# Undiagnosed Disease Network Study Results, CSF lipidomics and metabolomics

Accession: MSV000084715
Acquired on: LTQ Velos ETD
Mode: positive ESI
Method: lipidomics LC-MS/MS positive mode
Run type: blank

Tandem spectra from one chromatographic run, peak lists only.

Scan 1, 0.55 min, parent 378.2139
S > 30 % | 343.0241 360.0851 361.0750
M 5–30 % | 95.0170 97.0714 99.0132 113.0441 115.0909 123.1394 141.1839 157.1290 248.0853 311.1960 315.0905 318.1522 319.0654 320.1252 320.9090 332.1870 334.8429 349.0299 361.9850

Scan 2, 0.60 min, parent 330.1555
S > 30 % | 313.1076
M 5–30 % | 169.1455 186.1389 207.0037 253.1258 255.1508 256.1791 258.1166 267.2013 270.0857 285.1449 295.1601 312.1087
W ≤ 5 % | 181.0939 245.0016 272.2836 283.2674 284.2825 286.1472

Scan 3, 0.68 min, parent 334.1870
S > 30 % | 101.0818 113.0466 115.0123 317.0801
M 5–30 % | 97.0113 109.0956 111.0813 123.1445 131.0077 141.1112 149.1011 155.0415 157.1508 167.0315 169.0441 171.1308 204.1730 257.0258 271.0398 289.8096 299.1047 316.2436

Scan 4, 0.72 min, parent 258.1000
S > 30 % | 240.2246 241.0917
M 5–30 % | 212.1549 223.2361
W ≤ 5 % | 199.1443 213.0845 216.0799

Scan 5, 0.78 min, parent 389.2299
S > 30 % | 330.9772 371.0681 372.2148
M 5–30 % | 137.0964 175.1134 201.9431 215.1009 235.0649 269.2018 288.9591 291.1699 303.1997 313.2051 317.3289 327.1136 329.1433 333.2036 335.1393 343.2028 345.1339 353.3459 354.2920

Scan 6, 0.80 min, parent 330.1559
S > 30 % | 313.1441 330.1577
M 5–30 % | 186.1386 295.1381 312.1503
W ≤ 5 % | 137.9756 167.1467 169.1449 195.0461 207.1625 213.0591 245.0199 253.1549 254.2909 255.2314 256.2501 267.2545 270.2721 271.0431 272.1125 285.2114 302.0934

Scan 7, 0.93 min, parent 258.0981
S > 30 % | 241.1207
M 5–30 % | 212.0529 213.1901 223.0275 240.0526
W ≤ 5 % | 198.2029 217.1407

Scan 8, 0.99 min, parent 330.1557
S > 30 % | 313.1506
M 5–30 % | 169.0450 207.1812 213.1342 253.0838 270.2138 271.1634 295.2403 312.0067
W ≤ 5 % | 187.0451 226.2117 229.2609 245.1590 249.2522 256.2342 258.3161 267.2549 268.1172 272.0310 284.2752 286.0473 294.2193

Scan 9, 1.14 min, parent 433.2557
S > 30 % | 320.8844 373.0818 415.1682 416.3004
M 5–30 % | 127.0934 141.1063 211.0057 275.0940 288.9735 303.0598 318.9905 322.9958 329.1519 335.1243 345.2047 361.2183 375.2748 377.2379 387.2987 389.1260 397.3051 398.2127

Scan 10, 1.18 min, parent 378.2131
S > 30 % | 99.0619 113.0406 343.0640 360.1400 361.1040
M 5–30 % | 97.1282 101.0833 111.1514 115.0913 131.1008 141.1419 157.0638 247.0777 248.2103 265.1947 290.1967 314.3694 315.1465 317.9586 320.3064 334.8755 336.0708

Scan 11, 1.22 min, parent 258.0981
S > 30 % | 241.1513
M 5–30 % | 203.0336 213.1390 214.9116 223.1561 240.0435
W ≤ 5 % | 212.2271 213.8015

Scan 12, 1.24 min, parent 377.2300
S > 30 % | 317.0867 359.1387 360.1870
M 5–30 % | 195.2350 219.0797 233.0926 249.2057 261.1324 285.2383 289.1605 319.0999 328.9685 331.2292 333.2361 341.2709 342.3154 361.0063
W ≤ 5 % | 216.1866 255.0639 272.2077 292.0838 345.4100

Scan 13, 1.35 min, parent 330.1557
S > 30 % | 312.0799 313.1315
M 5–30 % | 169.1529 186.0316 207.2073 253.2635 267.2292 270.1844 272.2979 284.1904 294.1595 295.3116
W ≤ 5 % | 211.2047 256.1734 270.9949 281.2865 285.1437 288.0603 289.1691 302.1370

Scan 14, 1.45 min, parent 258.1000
S > 30 % | 241.0974
M 5–30 % | 198.0765 213.1500 223.1356 240.2360
W ≤ 5 % | 199.1687 200.7723 230.2117 241.8706

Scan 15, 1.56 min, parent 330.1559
S > 30 % | 312.2648 313.2328
M 5–30 % | 169.1331 182.9910 186.0892 207.1599 253.1611 267.1184 270.1752 271.1379 287.2606 295.1330
W ≤ 5 % | 137.1611 145.0252 187.2172 211.1230 242.2443 256.2029 272.2011 293.9633

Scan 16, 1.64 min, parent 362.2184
S > 30 % | 345.1297
M 5–30 % | 99.0334 113.1014 123.1576 141.0563 157.0320 285.1935 299.2928 302.0458 303.1020 318.3143 327.3182 344.2952
W ≤ 5 % | 169.0829 181.1436 215.1437 255.2050 295.2617 301.1252 304.1214 346.0034

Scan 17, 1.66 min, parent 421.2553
S > 30 % | 361.1369 403.2639
M 5–30 % | 165.0081 301.0572 305.2164 309.1057 323.1806 333.1784 335.1133 338.9497 340.1151 357.1595 359.3686 360.3274 362.9270 375.3000 377.0562 385.3922 386.1944 391.3919 404.3141
W ≤ 5 % | 364.2659

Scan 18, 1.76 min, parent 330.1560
S > 30 % | 313.1249
M 5–30 % | 169.1612 186.1224 253.1013 256.1895 267.0763 270.0951 271.0107 272.0823 284.1176 295.1160 312.1514 313.8034
W ≤ 5 % | 178.1301 207.1721 258.1465 285.1897 288.1671 303.0435

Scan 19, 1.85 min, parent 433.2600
S > 30 % | 320.9453 372.9998 375.0592 415.1464 416.1912
M 5–30 % | 99.0455 141.0516 275.1169 289.2652 313.0540 318.8817 322.8310 343.1220 370.9540 373.9604 387.2802 389.0161 392.3020 397.2744 398.2431 403.2095 407.8825

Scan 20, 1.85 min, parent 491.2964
S > 30 % | 95.0164 123.0800 142.1565 149.1926 164.9215 172.9155 178.1873 262.1860 268.1566 342.3256 357.1505 371.1625 413.6912
M 5–30 % | 116.0911

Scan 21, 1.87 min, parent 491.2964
S > 30 % | 431.0022 473.1760 474.1887
M 5–30 % | 165.1106 361.2762 371.1543 403.2860 407.0194 414.4118 415.3094 427.4987 429.1652 432.1886 433.2663 435.2795 445.2514 447.0840 448.8934 455.2251 457.1839 461.5379 482.1756

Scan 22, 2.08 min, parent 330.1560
S > 30 % | 312.0955 313.1006
M 5–30 % | 169.2097 186.1540 207.1609 253.1359 267.0808 270.0611 271.0122 285.1602 295.2185
W ≤ 5 % | 235.2333 254.0553 255.1209 256.2894 258.1187 269.0619 272.1413 287.0510 294.0905 320.3465

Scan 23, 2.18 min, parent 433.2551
S > 30 % | 313.1465 322.8884 415.1511 416.1992
M 5–30 % | 141.1820 157.1830 163.1580 208.9201 275.1587 289.2289 293.2865 319.0385 320.9432 333.1031 334.9773 369.2223 373.0513 375.1632 387.2908 389.3364 397.4893 405.3228

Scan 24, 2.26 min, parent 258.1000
S > 30 % | 241.0777
M 5–30 % | 198.1663 223.2564 240.0798
W ≤ 5 % | 113.0365 183.2196 212.1861 213.1105 216.2661 230.1433

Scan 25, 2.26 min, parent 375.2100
S > 30 % | 91.0504 109.1018 113.0603 129.9239 222.2276 248.9503 255.0835 263.0478 267.1956 270.2414 319.1094 357.2838
M 5–30 % | 222.2406

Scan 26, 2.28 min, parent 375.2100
S > 30 % | 357.1619 358.2238
M 5–30 % | 123.1487 139.0957 255.0510 270.2297 276.9894 287.1884 297.1833 298.3067 301.1226 315.1132 317.2220 319.0200 329.4063 330.3005 333.1109 339.3217 340.2312 343.1008 347.2364 359.3467

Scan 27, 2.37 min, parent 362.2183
S > 30 % | 345.1320
M 5–30 % | 97.0847 99.0867 101.0366 113.0096 123.0956 157.1283 181.1049 232.1111 285.1917 299.1786 317.1714 327.2194 344.2672
W ≤ 5 % | 95.0647 109.1387 111.1103 199.1461 302.1231 304.2720 316.1452

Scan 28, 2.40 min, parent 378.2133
S > 30 % | 97.0645 99.0443 101.0597 113.0598 115.0752 123.0808 131.0709 141.0910 360.1129 360.2213 360.2861
M 5–30 % | 137.0944 147.0060 162.8404 274.1344 352.3238

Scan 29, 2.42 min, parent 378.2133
S > 30 % | 97.1099 98.9905 123.0208 360.2237 361.1309
M 5–30 % | 101.1308 111.1001 113.0889 115.0818 125.1553 137.1693 139.0741 141.1324 142.1567 151.1233 157.1462 231.0955 248.1050 293.1132 315.1791 342.3083 343.1169

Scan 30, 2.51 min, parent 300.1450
S > 30 % | 283.1498
M 5–30 % | 282.1652
W ≤ 5 % | 239.2109

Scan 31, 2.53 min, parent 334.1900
S > 30 % | 97.0204 171.0644 316.1968 317.1173
M 5–30 % | 99.0535 101.1207 113.1307 115.1355 127.0862 131.1376 139.1316 141.1778 149.1116 155.1336 157.1729 167.1558 169.1861 239.1042 257.0720 271.0304 275.2005 299.1106

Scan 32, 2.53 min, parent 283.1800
S > 30 % | 133.0863
M 5–30 % | 177.1127 195.1235 209.0793 239.1497
W ≤ 5 % | 265.1442

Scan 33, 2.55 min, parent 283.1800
S > 30 % | 89.0891 133.0715 177.0889 265.0968
M 5–30 % | 195.1015 209.0480 221.2311 223.2246 225.1036 239.1292 247.2619
W ≤ 5 % | 123.1308 237.2046 251.1930

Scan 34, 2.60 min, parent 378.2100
S > 30 % | 128.9537
M 5–30 % | 97.0646 99.0443 115.8910 123.0801 178.9671 186.9128 234.9192 241.8463 249.7825 253.2992 286.7114 292.8781 321.2751

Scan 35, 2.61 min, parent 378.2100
S > 30 % | 99.0172 360.2652 361.2481
M 5–30 % | 97.1063 101.0482 115.1208 123.1461 141.1791 156.8875 158.9755 209.2668 238.1857 246.2396 276.2845 289.1968 291.3366 292.9246 302.2995 318.2663 332.1086 336.4034 343.2867

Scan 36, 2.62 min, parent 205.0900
S > 30 % | 147.0032 164.9209
M 5–30 % | 103.0136 145.0243 159.0802 159.1175 163.1125 177.0905 177.1279 178.9614 187.0756 187.1121
W ≤ 5 % | 104.9927 131.0847 141.9982 145.1013 147.0419 163.0753 187.0350

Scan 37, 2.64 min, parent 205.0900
S > 30 % | 147.1679 149.1831 177.2093 187.1797
M 5–30 % | 134.0381 145.0854 159.1750 161.1851 163.1302 188.1283
W ≤ 5 % | 141.1632

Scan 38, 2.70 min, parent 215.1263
S > 30 % | 197.1363
M 5–30 % | 95.1253 109.1148 117.1171 141.1007 153.1438 155.0073 165.0797 169.1502 179.1487 183.1531 196.1025
W ≤ 5 % | 113.0108 119.0892 127.0031 157.1677 173.0060

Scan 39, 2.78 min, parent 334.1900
S > 30 % | 128.9539 274.9113
M 5–30 % | 97.0647 99.0443 101.0598 109.0650 113.0599 115.0755 123.0812 131.0709 157.0860 164.0282 164.9299 169.0865 183.1040 213.2081 234.9208 236.8257 247.7685 278.1553 291.2357 298.1391

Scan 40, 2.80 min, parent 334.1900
S > 30 % | 97.1171 171.0696 317.1031
M 5–30 % | 99.1346 101.0006 109.1488 111.1179 113.0677 115.0985 123.0561 149.1125 155.0837 157.1440 167.1123 169.1339 247.2048 271.1620 274.0605 274.9705 291.1526 299.2198 316.2508

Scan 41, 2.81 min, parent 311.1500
S > 30 % | 311.1471
M 5–30 % | 123.0420 128.9538 181.0839 202.9223
W ≤ 5 % | 137.0579 164.9277 179.0690 195.0998 197.0801 207.0991 223.0948 228.9016 228.9546 237.1104 251.0897 251.1271 252.2063 253.1055 253.1433 293.1396 293.2106

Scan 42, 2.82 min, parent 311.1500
S > 30 % | 123.0447 251.1884 293.2014
M 5–30 % | 137.1511 177.1768 181.0899 183.1047 193.1658 207.1483 211.1360 223.0998 229.0853 237.1052 252.2232 253.1290 257.3217 265.0897 267.0472 269.1204 275.2925 279.2288 283.1960

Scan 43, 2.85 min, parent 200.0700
S > 30 % | 140.1485 158.1937 182.0719
M 5–30 % | 116.1004 139.0579 154.9356 157.1858 159.0928 165.1119 172.1764 183.2261
W ≤ 5 % | 113.0554 141.0341 154.1326

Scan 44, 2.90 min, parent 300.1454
S > 30 % | 282.1821 283.1315
M 5–30 % | 169.0964 211.8517 240.0836 254.0562 262.9995 265.0774 267.8661
W ≤ 5 % | 241.0336 255.0977

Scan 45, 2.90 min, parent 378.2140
S > 30 % | 97.0650 99.0442 99.9543 101.0596 116.8868 128.9540 138.9286 141.0912 142.9230 255.7356 272.0009 274.2641 276.9687 296.8756 360.1165 360.1934 360.2560

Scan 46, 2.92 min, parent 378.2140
S > 30 % | 343.0763 360.2747 361.2087
M 5–30 % | 99.1299 111.1522 115.0662 123.1557 141.1702 157.1342 182.9429 248.2317 262.1794 287.0680 289.9805 291.1229 315.2067 319.1667 322.1412 332.1925 334.1122 337.1730 350.3919

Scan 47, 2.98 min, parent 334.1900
S > 30 % | 97.0926 101.0694 113.0219 170.9973 316.1512 317.1134
M 5–30 % | 98.9794 109.0761 111.0462 115.0258 123.0727 131.0703 149.1426 155.1821 157.0824 167.0229 169.0665 183.1356 203.9908 257.2048 267.1427 299.1121

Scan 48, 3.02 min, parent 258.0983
S > 30 % | 240.0782 241.0990
M 5–30 % | 213.1959 223.1762
W ≤ 5 % | 167.1541 198.1148 226.0720

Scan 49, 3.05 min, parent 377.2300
S > 30 % | 316.9840 359.2094
M 5–30 % | 153.1415 195.2220 219.2236 255.2849 275.8518 289.0302 301.0174 319.1112 323.2561 331.1457 333.1800 335.2003 339.1548 341.2099 342.1815 349.2782 360.2294 368.3375
W ≤ 5 % | 235.1563 317.9411

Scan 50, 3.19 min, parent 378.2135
S > 30 % | 97.0646 99.0443 113.0599 115.0761 123.0805 131.0710 141.0907 201.2560 270.7440 337.7587 348.0755 360.1155 360.1768 360.2308 367.9172

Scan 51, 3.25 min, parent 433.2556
S > 30 % | 320.8877 373.0903 389.1257 397.1131 415.2256 416.2064
M 5–30 % | 154.0468 211.0158 289.1496 305.1497 313.1978 318.9236 322.9344 345.2284 357.2225 359.1851 371.2458 373.9990 375.1017 387.3385 391.0630 403.0717

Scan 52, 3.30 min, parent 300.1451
S > 30 % | 282.0991 283.1612
M 5–30 % | 254.1702 255.1934
W ≤ 5 % | 212.1380 223.1276 241.0703 284.2797

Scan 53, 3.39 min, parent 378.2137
S > 30 % | 97.0644 99.0437 101.0597 113.0601 115.0772 123.0809 134.1191 141.0914 150.9150 223.0152 223.0240 279.1900 283.1384 293.7459 359.6637 360.1794 360.2318

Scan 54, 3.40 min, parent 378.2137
S > 30 % | 99.1077 157.0910 343.1388 360.2481 361.2260
M 5–30 % | 101.1033 111.1348 113.0387 115.1323 117.0873 127.0924 139.1436 141.1528 193.1386 248.1817 290.2670 318.0949 318.9572 321.1771 333.7013 337.1606 370.1233

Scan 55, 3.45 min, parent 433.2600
S > 30 % | 321.0011 373.0938 415.2084 416.2933
M 5–30 % | 127.1194 209.0883 271.0653 275.2454 289.1518 300.8893 313.2464 323.0148 345.2051 351.1147 373.9793 375.1966 387.3376 391.1475 392.1761 397.1197 398.2015 405.1259

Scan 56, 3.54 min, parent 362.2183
S > 30 % | 345.1361
M 5–30 % | 99.1339 101.1365 113.0921 123.1329 157.0508 215.0276 232.0999 302.0775 303.0372 327.1009 344.1812
W ≤ 5 % | 97.1228 137.1123 169.1600 285.1707 299.0143 304.1551 317.2084 318.0886 319.9960 321.0743

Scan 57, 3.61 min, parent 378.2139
S > 30 % | 97.0648 99.0440 115.0753 131.0705 131.8593 141.0918 144.1333 153.0921 162.9179 198.9548 279.8751 282.2133 340.1646 348.1799 360.1136

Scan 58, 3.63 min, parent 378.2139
S > 30 % | 99.0407 343.1644 360.2004 361.1865
M 5–30 % | 97.0586 101.1140 113.1122 115.0575 123.0844 141.0697 157.1467 290.2071 297.0314 315.2366 318.1343 319.1099 319.9310 321.1846 333.1444 334.2207 337.1733 342.1791

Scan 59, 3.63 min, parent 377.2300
S > 30 % | 261.0432 279.0544
M 5–30 % | 110.9193 123.0804 165.0531 199.1774 235.0655 289.2500 296.8644 302.8711 359.1765 360.1078

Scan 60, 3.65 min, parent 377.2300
S > 30 % | 317.0160 359.1925
M 5–30 % | 151.1243 193.1475 195.1924 261.0707 289.0053 319.2074 331.2766 333.0623 335.0445 341.1834 342.2847 345.0497 347.2249 349.2696 360.1503
W ≤ 5 % | 227.0076 233.2755 272.9689 291.0268 315.2334

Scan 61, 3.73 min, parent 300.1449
S > 30 % | 300.1425
M 5–30 % | 282.1615 283.1401
W ≤ 5 % | 194.1440 212.1421 217.0163 223.1318 226.1788 237.0033 253.8376 264.0923 272.2710

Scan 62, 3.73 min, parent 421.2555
S > 30 % | 109.1016 123.0805 144.8435 148.9913 240.9738 247.8846 247.9157 263.1264 265.9341 266.0323 271.7608 280.7411 311.8242 350.3128 361.1625 371.2219 376.1994 379.7343 384.0524 403.1865

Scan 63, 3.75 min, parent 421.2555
S > 30 % | 361.1514 403.2562
M 5–30 % | 123.0874 235.1338 309.1307 319.2858 323.0685 333.3280 339.1779 362.3503 363.2061 375.4488 377.2069 380.1633 385.2418 386.3067 404.2323
W ≤ 5 % | 219.0501 307.3235 317.7956 378.0146 391.1063
